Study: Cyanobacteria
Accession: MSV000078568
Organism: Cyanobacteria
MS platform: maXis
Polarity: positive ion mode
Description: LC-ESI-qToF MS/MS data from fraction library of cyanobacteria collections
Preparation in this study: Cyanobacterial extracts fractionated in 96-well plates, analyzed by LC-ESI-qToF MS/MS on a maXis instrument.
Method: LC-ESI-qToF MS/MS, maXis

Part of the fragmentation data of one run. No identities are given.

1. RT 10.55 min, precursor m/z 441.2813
(135.109, 78)
(171.103, 54)
(315.230, 95)
(329.328, 52)
(427.462, 53)
(438.339, 100)
(439.339, 56)
(439.401, 67)

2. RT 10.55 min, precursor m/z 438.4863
(129.122, 78)
(130.015, 81)
(172.148, 86)
(181.150, 67)
(200.151, 71)
(227.004, 79)
(245.016, 72)
(256.272, 66)
(277.243, 64)
(279.232, 69)
(287.173, 60)
(303.297, 74)
(315.236, 64)
(329.252, 67)
(337.340, 84)
(351.174, 62)
(369.344, 78)
(371.241, 50)
(371.336, 100)
(372.353, 78)
(418.438, 67)
(426.518, 66)
(436.403, 55)
(436.470, 67)

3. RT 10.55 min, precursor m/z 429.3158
(113.088, 13)
(123.108, 16)
(137.087, 14)
(155.140, 26)
(188.117, 14)
(191.148, 13)
(203.154, 15)
(203.249, 15)
(204.158, 14)
(215.883, 14)
(227.006, 100)
(227.136, 14)
(228.016, 22)
(239.293, 16)
(287.274, 13)
(295.006, 14)
(345.305, 18)
(346.338, 18)
(351.293, 14)
(356.310, 16)
(356.419, 13)
(389.440, 14)
(397.431, 17)
(411.416, 15)
(427.342, 27)
(427.376, 56)
(427.418, 13)
(427.464, 55)

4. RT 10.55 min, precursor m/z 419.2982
(107.110, 16)
(109.046, 12)
(121.062, 14)
(125.088, 15)
(149.059, 100)
(150.057, 12)
(153.089, 24)
(163.149, 12)
(167.073, 25)
(173.176, 14)
(183.157, 13)
(203.227, 13)
(217.010, 12)
(227.005, 25)
(250.178, 14)
(253.264, 13)
(275.230, 19)
(277.263, 12)
(293.245, 32)
(297.347, 12)
(349.263, 18)
(359.370, 14)
(375.414, 13)
(376.441, 14)
(382.437, 13)
(385.311, 13)
(416.372, 13)
(417.474, 22)

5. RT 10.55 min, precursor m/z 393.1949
(78.070, 36)
(133.134, 27)
(149.060, 100)
(150.061, 26)
(157.135, 30)
(169.148, 30)
(171.043, 26)
(185.142, 23)
(189.139, 25)
(194.157, 38)
(201.019, 26)
(211.197, 27)
(225.193, 39)
(225.226, 26)
(227.004, 26)
(239.164, 38)
(247.200, 28)
(251.111, 37)
(252.229, 24)
(252.767, 30)
(257.149, 35)
(265.252, 28)
(281.187, 34)
(283.240, 25)
(291.276, 32)
(391.333, 48)
(391.363, 29)
(391.411, 59)

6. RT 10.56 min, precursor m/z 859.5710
(107.089, 3)
(141.104, 3)
(158.999, 2)
(203.156, 3)
(227.002, 6)
(265.003, 2)
(268.201, 3)
(285.210, 3)
(302.258, 3)
(315.238, 3)
(353.393, 2)
(363.011, 3)
(384.948, 3)
(413.326, 3)
(420.995, 3)
(433.398, 2)
(435.154, 3)
(439.693, 2)
(441.403, 100)
(442.409, 24)
(443.406, 8)
(444.406, 4)
(483.457, 3)
(489.432, 3)
(494.687, 10)
(503.352, 3)
(630.622, 3)
(720.089, 3)

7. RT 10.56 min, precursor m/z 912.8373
(218.114, 2)
(220.123, 2)
(229.004, 2)
(306.254, 2)
(313.246, 2)
(321.943, 2)
(341.222, 2)
(363.009, 2)
(409.299, 5)
(410.302, 3)
(422.441, 2)
(431.020, 2)
(465.414, 2)
(477.380, 2)
(493.536, 2)
(494.685, 100)
(495.687, 37)
(496.688, 11)
(497.483, 2)
(499.474, 2)
(508.725, 2)
(518.357, 2)
(518.481, 2)
(522.729, 4)
(523.705, 2)
(523.733, 2)
(753.656, 2)
(845.730, 2)

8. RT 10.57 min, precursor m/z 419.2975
(115.102, 22)
(124.155, 30)
(149.057, 100)
(150.064, 27)
(156.181, 20)
(161.170, 20)
(167.076, 57)
(202.170, 21)
(219.262, 22)
(225.176, 23)
(240.292, 22)
(266.025, 19)
(276.233, 20)
(279.272, 20)
(284.989, 21)
(293.254, 47)
(359.379, 59)
(373.430, 26)
(375.413, 27)
(376.448, 21)
(386.367, 21)
(388.299, 27)
(400.357, 23)
(401.457, 21)
(417.239, 22)
(417.281, 28)
(417.310, 26)
(417.442, 47)

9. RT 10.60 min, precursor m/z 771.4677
(125.066, 13)
(133.099, 12)
(135.114, 12)
(151.116, 14)
(161.097, 11)
(185.038, 11)
(226.954, 100)
(275.162, 13)
(307.163, 13)
(314.298, 15)
(430.912, 16)
(431.929, 12)
(491.260, 22)
(492.268, 15)
(493.277, 13)
(497.315, 16)
(498.899, 23)
(519.293, 11)
(520.352, 16)
(521.312, 17)
(522.327, 12)
(566.890, 12)
(634.870, 16)
(636.913, 12)
(706.459, 12)
(727.307, 18)
(768.489, 12)
(769.547, 12)

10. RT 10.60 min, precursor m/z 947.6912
(201.135, 2)
(242.061, 2)
(265.963, 4)
(270.979, 4)
(343.219, 2)
(419.310, 2)
(439.500, 4)
(441.300, 6)
(473.371, 2)
(481.328, 7)
(483.341, 18)
(484.349, 7)
(485.361, 100)
(486.361, 41)
(487.363, 9)
(489.357, 5)
(493.395, 2)
(494.563, 32)
(495.488, 2)
(495.568, 12)
(496.568, 4)
(497.565, 3)
(499.376, 2)
(502.365, 3)
(523.597, 4)
(527.369, 3)
(529.380, 2)
(591.272, 2)

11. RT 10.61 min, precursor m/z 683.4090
(137.059, 20)
(149.015, 22)
(151.145, 20)
(167.141, 20)
(175.078, 20)
(217.113, 20)
(219.100, 41)
(226.953, 31)
(233.086, 20)
(300.965, 19)
(303.150, 22)
(333.135, 22)
(336.415, 21)
(345.237, 36)
(369.242, 42)
(431.195, 23)
(497.323, 55)
(579.373, 20)
(581.297, 20)
(613.330, 30)
(619.344, 21)
(641.481, 21)
(666.577, 20)
(679.455, 25)
(680.454, 22)
(680.553, 39)
(681.327, 29)
(681.467, 100)

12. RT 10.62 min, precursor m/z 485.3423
(215.136, 2)
(226.952, 3)
(353.336, 2)
(419.314, 5)
(420.315, 3)
(421.327, 9)
(441.297, 20)
(442.301, 11)
(479.315, 2)
(481.266, 5)
(481.328, 6)
(481.559, 3)
(482.267, 5)
(482.333, 12)
(483.275, 4)
(483.344, 100)

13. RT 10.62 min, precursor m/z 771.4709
(107.084, 7)
(127.044, 7)
(131.045, 7)
(133.104, 8)
(158.964, 29)
(203.062, 8)
(226.952, 20)
(289.152, 8)
(292.167, 7)
(294.937, 12)
(430.912, 28)
(442.296, 7)
(445.256, 9)
(491.263, 100)
(492.260, 26)
(493.268, 8)
(494.558, 8)
(498.904, 27)
(499.913, 11)
(519.289, 11)
(521.306, 39)
(522.308, 10)
(525.116, 8)
(708.458, 8)
(723.508, 8)
(726.681, 8)
(768.125, 9)
(769.508, 9)

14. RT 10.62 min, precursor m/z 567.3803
(105.069, 8)
(108.079, 12)
(119.089, 14)
(148.117, 8)
(149.024, 9)
(158.966, 19)
(161.096, 8)
(165.127, 9)
(226.953, 25)
(227.144, 9)
(227.956, 10)
(282.312, 9)
(287.165, 12)
(294.935, 16)
(362.925, 13)
(430.920, 11)
(441.299, 11)
(446.247, 11)
(501.356, 100)
(502.356, 45)
(507.381, 9)
(508.389, 17)
(523.346, 17)
(540.401, 8)
(548.339, 9)
(564.379, 11)
(565.261, 8)
(565.375, 15)

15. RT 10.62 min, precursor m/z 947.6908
(187.057, 4)
(226.952, 10)
(267.097, 4)
(275.162, 4)
(441.294, 6)
(449.908, 4)
(467.344, 4)
(481.323, 6)
(482.334, 5)
(483.346, 19)
(484.343, 10)
(485.361, 100)
(486.365, 19)
(487.368, 6)
(494.567, 52)
(495.570, 20)
(496.571, 4)
(501.363, 4)
(503.364, 6)
(505.358, 4)
(513.375, 5)
(519.286, 4)
(522.597, 4)
(529.382, 4)
(561.323, 4)
(592.802, 4)
(811.302, 5)
(945.726, 4)

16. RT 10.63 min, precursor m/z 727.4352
(125.102, 34)
(165.165, 27)
(171.056, 30)
(175.017, 30)
(221.149, 29)
(261.153, 31)
(271.116, 39)
(272.107, 32)
(277.102, 87)
(282.948, 28)
(291.093, 28)
(301.142, 37)
(315.188, 29)
(329.205, 28)
(330.159, 29)
(334.851, 28)
(343.228, 31)
(402.337, 32)
(439.267, 27)
(456.833, 27)
(566.901, 36)
(683.438, 31)
(685.434, 48)
(686.433, 32)
(723.496, 45)
(724.274, 32)
(724.511, 45)
(725.502, 100)

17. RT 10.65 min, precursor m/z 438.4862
(149.022, 29)
(155.865, 27)
(173.856, 38)
(175.149, 32)
(184.132, 33)
(199.077, 28)
(214.251, 46)
(215.260, 35)
(219.873, 35)
(233.095, 32)
(242.285, 100)
(270.307, 32)
(271.153, 27)
(284.289, 35)
(315.164, 55)
(322.870, 32)
(353.133, 40)
(355.204, 28)
(371.163, 31)
(372.168, 28)
(376.322, 34)
(381.326, 37)
(382.353, 27)
(386.982, 49)
(435.253, 28)
(435.355, 30)
(436.190, 28)
(436.265, 29)

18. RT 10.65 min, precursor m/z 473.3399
(116.054, 23)
(134.017, 20)
(135.084, 22)
(165.092, 18)
(172.116, 36)
(175.019, 19)
(189.913, 19)
(191.100, 23)
(193.022, 41)
(203.067, 20)
(228.903, 21)
(230.906, 20)
(246.913, 21)
(270.976, 20)
(271.163, 25)
(279.899, 41)
(315.176, 20)
(337.153, 26)
(347.294, 28)
(383.206, 18)
(401.297, 19)
(402.310, 19)
(403.327, 21)
(416.354, 20)
(431.287, 19)
(471.103, 100)
(471.242, 19)
(471.339, 57)

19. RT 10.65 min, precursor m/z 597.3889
(111.077, 6)
(123.080, 8)
(149.056, 7)
(171.119, 9)
(172.125, 8)
(200.115, 7)
(203.184, 9)
(226.952, 12)
(231.127, 13)
(233.113, 6)
(243.137, 7)
(243.174, 8)
(254.980, 6)
(270.239, 7)
(305.174, 7)
(307.896, 7)
(308.885, 7)
(313.270, 7)
(330.149, 7)
(347.163, 6)
(419.316, 9)
(437.301, 8)
(553.347, 7)
(565.389, 13)
(566.386, 7)
(581.423, 6)
(594.471, 6)
(595.383, 100)

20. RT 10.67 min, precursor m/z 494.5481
(227.007, 55)
(242.342, 100)

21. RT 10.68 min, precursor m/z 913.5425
(145.135, 6)
(162.142, 6)
(189.137, 5)
(227.004, 14)
(266.028, 6)
(272.163, 8)
(292.262, 6)
(327.280, 6)
(339.236, 6)
(341.213, 7)
(407.317, 6)
(453.381, 6)
(467.468, 10)
(477.382, 10)
(477.428, 9)
(478.389, 6)
(494.687, 100)
(495.691, 29)
(496.455, 7)
(496.692, 19)
(501.477, 8)
(506.451, 6)
(545.461, 10)
(563.402, 7)
(627.548, 6)
(654.574, 6)
(690.046, 6)
(895.798, 6)

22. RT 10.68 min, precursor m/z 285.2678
(91.076, 4)
(95.109, 6)
(103.100, 6)
(111.106, 3)
(117.120, 3)
(121.128, 3)
(135.151, 3)
(135.174, 3)
(153.162, 3)
(157.158, 3)
(163.192, 4)
(164.153, 3)
(171.181, 3)
(181.199, 2)
(187.155, 3)
(191.224, 3)
(196.109, 3)
(235.956, 3)
(237.272, 4)
(242.092, 3)
(243.248, 3)
(247.175, 2)
(257.311, 100)
(258.312, 19)
(259.319, 5)
(273.080, 3)
(275.323, 24)
(276.331, 4)

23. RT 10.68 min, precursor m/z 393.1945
(109.130, 31)
(149.060, 100)
(159.006, 43)
(166.120, 35)
(167.077, 26)
(189.170, 33)
(223.078, 34)
(240.990, 47)
(261.174, 36)
(299.200, 46)
(306.979, 26)
(313.242, 36)
(346.324, 32)
(351.344, 37)
(353.270, 37)
(390.348, 37)
(390.384, 28)
(391.214, 54)
(391.252, 56)
(391.287, 80)
(391.355, 81)
(391.407, 70)

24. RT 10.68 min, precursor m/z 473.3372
(116.082, 29)
(137.095, 32)
(171.166, 33)
(172.164, 27)
(175.055, 76)
(175.160, 33)
(179.019, 30)
(184.942, 27)
(198.026, 33)
(200.081, 26)
(203.162, 28)
(207.122, 30)
(210.143, 27)
(218.015, 27)
(243.195, 28)
(271.058, 25)
(281.959, 57)
(291.983, 27)
(299.269, 26)
(302.196, 26)
(337.233, 100)
(369.329, 28)
(431.443, 49)
(435.448, 34)
(455.409, 28)
(471.218, 61)
(471.413, 34)
(471.457, 48)

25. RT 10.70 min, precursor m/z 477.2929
(113.141, 13)
(131.152, 11)
(145.180, 15)
(151.145, 13)
(153.127, 12)
(184.976, 13)
(193.218, 11)
(197.095, 34)
(203.236, 11)
(225.266, 11)
(271.339, 11)
(282.034, 11)
(288.716, 15)
(329.404, 11)
(337.315, 100)
(338.321, 14)
(340.145, 15)
(342.311, 11)
(421.436, 15)
(421.514, 11)
(434.490, 13)
(438.512, 11)
(441.504, 17)
(462.093, 13)
(462.487, 11)
(474.555, 23)
(475.535, 25)

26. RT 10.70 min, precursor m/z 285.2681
(92.109, 24)
(95.128, 24)
(101.113, 39)
(103.126, 100)
(111.135, 40)
(117.147, 52)
(125.153, 25)
(139.180, 35)
(142.010, 27)
(145.191, 70)
(153.201, 42)
(157.193, 24)
(192.969, 29)
(216.996, 25)
(219.032, 24)
(257.793, 26)
(258.156, 24)
(262.826, 29)
(269.157, 24)
(279.329, 30)

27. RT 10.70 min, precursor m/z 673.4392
(125.078, 32)
(147.149, 34)
(205.231, 32)
(227.056, 35)
(229.232, 37)
(257.225, 39)
(270.327, 32)
(287.297, 34)
(315.366, 40)
(320.373, 34)
(325.351, 37)
(371.361, 33)
(383.289, 35)
(383.405, 44)
(415.414, 51)
(417.432, 90)
(473.553, 100)
(474.558, 47)
(499.146, 41)
(499.520, 36)
(557.550, 38)
(597.760, 33)
(641.257, 35)
(641.738, 44)
(643.821, 33)
(656.768, 35)
(671.724, 36)
(671.788, 67)

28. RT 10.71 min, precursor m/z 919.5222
(227.061, 72)
(420.435, 38)
(441.510, 87)
(460.464, 50)
(491.472, 75)
(494.800, 69)
(501.591, 61)
(503.499, 45)
(506.507, 56)
(507.523, 59)
(518.483, 76)
(519.480, 90)
(522.468, 39)
(535.513, 59)
(536.497, 69)
(545.514, 42)
(563.534, 100)
(578.566, 51)
(579.585, 84)
(591.543, 45)
(605.568, 39)
(609.567, 60)
(622.583, 69)
(651.594, 77)
(780.927, 45)
(823.929, 40)
(902.004, 43)
(902.980, 49)

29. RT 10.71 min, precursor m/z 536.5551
(62.014, 39)
(130.049, 77)
(143.153, 42)
(159.196, 43)
(164.997, 46)
(173.218, 47)
(177.099, 51)
(209.120, 60)
(223.144, 40)
(223.257, 46)
(227.061, 100)
(236.263, 44)
(266.090, 82)
(269.186, 48)
(303.131, 40)
(333.376, 76)
(354.865, 41)
(390.042, 43)
(405.331, 44)
(407.399, 43)
(469.558, 54)
(473.529, 42)
(489.560, 47)
(500.606, 49)
(521.613, 64)
(533.854, 46)
(534.319, 42)
(534.824, 48)

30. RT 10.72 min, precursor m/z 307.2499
(91.076, 2)
(109.971, 2)
(113.943, 2)
(163.814, 2)
(174.026, 2)
(177.202, 2)
(187.141, 2)
(209.154, 2)
(229.253, 2)
(237.290, 2)
(238.970, 2)
(261.288, 2)
(304.810, 2)
(305.088, 2)
(305.232, 100)
(305.320, 3)
(305.374, 2)
